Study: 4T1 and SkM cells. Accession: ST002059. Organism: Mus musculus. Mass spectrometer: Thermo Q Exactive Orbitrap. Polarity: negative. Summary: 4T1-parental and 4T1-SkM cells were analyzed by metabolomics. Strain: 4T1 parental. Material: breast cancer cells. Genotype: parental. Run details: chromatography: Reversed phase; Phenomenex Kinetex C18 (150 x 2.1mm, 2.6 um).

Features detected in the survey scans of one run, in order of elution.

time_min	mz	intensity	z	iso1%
2.81	599.367	2.6e3	-	-
2.81	859.533	2.6e3	-	-
2.81	704.597	2.1e3	-	-
2.81	189.016	2.1e3	-	-
2.81	139.050	2.0e3	-	-
2.81	792.577	8.8e3	-	-
2.81	152.001	6.3e3	-	-
2.81	121.943	5.9e3	-	-
2.81	144.066	4.5e3	-	-
2.81	796.547	3.6e3	-	-
2.81	127.050	3.1e3	-	-
2.81	822.576	2.9e3	-	-
2.81	513.361	2.8e3	-	-
2.81	165.040	2.6e3	-	-
2.82	487.418	3.4e3	-	-
2.82	187.133	3.1e3	-	-
2.82	138.940	3.0e3	-	-
2.83	173.117	3.4e3	-	-
2.84	240.082	3.5e3	-	-
2.85	341.270	6.8e3	-	-
2.85	158.126	3.0e3	-	-
2.85	858.623	2.6e3	-	-
2.85	248.080	7.4e4	2	27
2.85	241.073	1.6e4	-	-
2.85	521.395	1.3e4	-	-
2.85	332.174	9.5e3	-	-
2.85	255.088	7.7e3	-	-
2.85	201.906	5.3e3	-	-
2.85	551.362	4.0e3	-	-
2.85	612.331	4.0e3	-	-
2.85	145.032	3.9e3	-	-
2.85	159.102	3.9e3	-	-
2.85	389.097	3.3e3	-	-
2.85	418.300	3.1e3	-	-
2.85	768.531	3.1e3	-	-
2.85	141.066	2.8e3	-	-
2.85	256.846	2.8e3	-	-
2.85	876.507	2.1e3	-	-
2.86	392.284	3.1e4	-	-
2.86	118.931	3.0e4	-	-
2.86	119.946	1.5e4	-	-
2.86	298.943	1.1e4	-	-
2.86	146.965	7.0e3	-	-
2.86	90.026	3.3e3	-	-
2.86	150.886	3.3e3	-	-
2.86	209.102	3.2e3	-	-
2.86	208.105	2.9e3	-	-
2.86	271.228	2.7e3	-	-
2.86	129.018	2.5e3	-	-
2.87	108.995	1.0e5	-	-
2.87	125.899	1.1e4	-	-
2.87	79.956	5.9e3	-	-
2.87	168.030	5.3e3	-	-
2.87	110.898	4.6e3	-	-
2.87	276.054	4.6e3	-	-
2.87	157.024	4.3e3	-	-
2.87	595.373	3.6e3	-	-
2.87	152.883	3.5e3	-	-
2.87	642.574	3.0e3	-	-
2.87	221.067	3.0e3	-	-
2.87	181.036	2.8e3	-	-
2.87	282.208	2.8e3	-	-
2.87	84.989	2.8e3	-	-
2.88	131.035	6.6e4	-	-
2.88	145.051	5.7e4	-	-
2.88	130.040	5.1e4	-	-
2.88	132.056	4.0e4	-	-
2.88	120.055	4.0e4	-	-
2.88	157.051	3.4e4	-	-
2.88	121.051	2.9e4	-	-
2.88	118.040	2.2e4	-	-
2.88	171.067	2.2e4	-	-
2.88	122.035	2.2e4	-	-
2.88	147.067	2.1e4	-	-
2.88	134.035	2.0e4	-	-
2.88	159.067	1.9e4	-	-
2.88	172.062	1.7e4	-	-
2.88	186.078	1.7e4	-	-
2.88	213.089	1.2e4	-	-
2.88	148.051	1.1e4	-	-
2.88	144.056	9.6e3	-	-
2.88	155.035	9.6e3	-	-
2.88	158.046	9.5e3	-	-
2.88	143.035	9.5e3	-	-
2.88	170.046	9.4e3	-	-
2.88	105.044	8.0e3	-	-
2.88	174.078	7.3e3	-	-
2.88	200.094	6.7e3	-	-
2.88	175.062	6.6e3	-	-
2.88	196.062	6.2e3	-	-
2.88	177.077	5.2e3	-	-
2.88	162.066	5.1e3	-	-
2.88	142.040	4.8e3	-	-
2.88	156.056	4.6e3	-	-
2.88	134.071	4.0e3	-	-
2.88	183.067	4.0e3	-	-
2.88	240.100	3.6e3	-	-
2.88	188.057	3.1e3	-	-
2.88	178.061	2.9e3	-	-
2.89	389.527	1.9e3	-	-
